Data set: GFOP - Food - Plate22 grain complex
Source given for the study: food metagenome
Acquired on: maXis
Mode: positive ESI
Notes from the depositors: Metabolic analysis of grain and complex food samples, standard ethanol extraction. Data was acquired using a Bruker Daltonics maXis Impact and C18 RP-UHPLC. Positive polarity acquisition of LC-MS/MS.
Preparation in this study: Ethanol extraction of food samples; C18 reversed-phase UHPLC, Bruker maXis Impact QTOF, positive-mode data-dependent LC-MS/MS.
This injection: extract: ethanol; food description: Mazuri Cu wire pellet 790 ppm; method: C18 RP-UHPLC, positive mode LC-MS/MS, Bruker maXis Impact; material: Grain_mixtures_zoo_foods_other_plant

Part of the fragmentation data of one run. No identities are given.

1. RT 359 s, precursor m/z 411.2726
mz,intensity
119.086,40
409.256,120
411.272,999

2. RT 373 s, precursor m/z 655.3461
mz,intensity
185.041,15
333.204,28
335.219,15
337.236,9
348.213,11
349.211,15
367.177,13
426.308,10
493.290,18
572.261,9
655.347,999

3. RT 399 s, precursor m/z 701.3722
mz,intensity
333.174,35
333.208,69
364.282,33
391.246,34
393.262,101
394.264,69
437.189,34
539.324,82
644.005,51
699.480,37
701.376,999

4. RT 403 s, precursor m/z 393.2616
mz,intensity
315.164,53
333.179,95
351.183,47
391.245,673
393.262,999

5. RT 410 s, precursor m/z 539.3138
mz,intensity
86.097,53
104.108,328
146.982,139
184.072,45
337.204,44
337.275,149
473.199,57
483.248,999
484.251,154
502.328,83
539.313,54

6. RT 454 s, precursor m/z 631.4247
mz,intensity
231.086,56
271.122,65
319.227,173
320.227,44
335.188,261
336.190,49
337.108,115
353.200,999
354.202,280
371.209,183
372.212,50
628.385,41
629.396,57
631.417,120

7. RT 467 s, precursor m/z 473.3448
mz,intensity
471.243,44
471.325,133
473.345,999

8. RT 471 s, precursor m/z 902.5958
mz,intensity
899.568,10
902.594,999

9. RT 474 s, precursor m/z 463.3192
mz,intensity
163.041,30
463.319,999

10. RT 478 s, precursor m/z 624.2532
mz,intensity
477.990,40
540.007,102
622.029,999

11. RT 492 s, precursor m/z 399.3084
mz,intensity
175.015,169
231.080,58
399.308,999

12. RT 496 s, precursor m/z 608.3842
mz,intensity
86.098,215
100.113,148
114.056,271
120.082,91
157.097,98
157.130,119
185.127,93
199.144,102
260.153,121
270.185,108
312.230,94
341.204,134
373.231,166
475.219,97
519.239,356
520.248,98
547.234,999
548.236,424
549.248,123
579.262,375
580.264,171
605.245,135
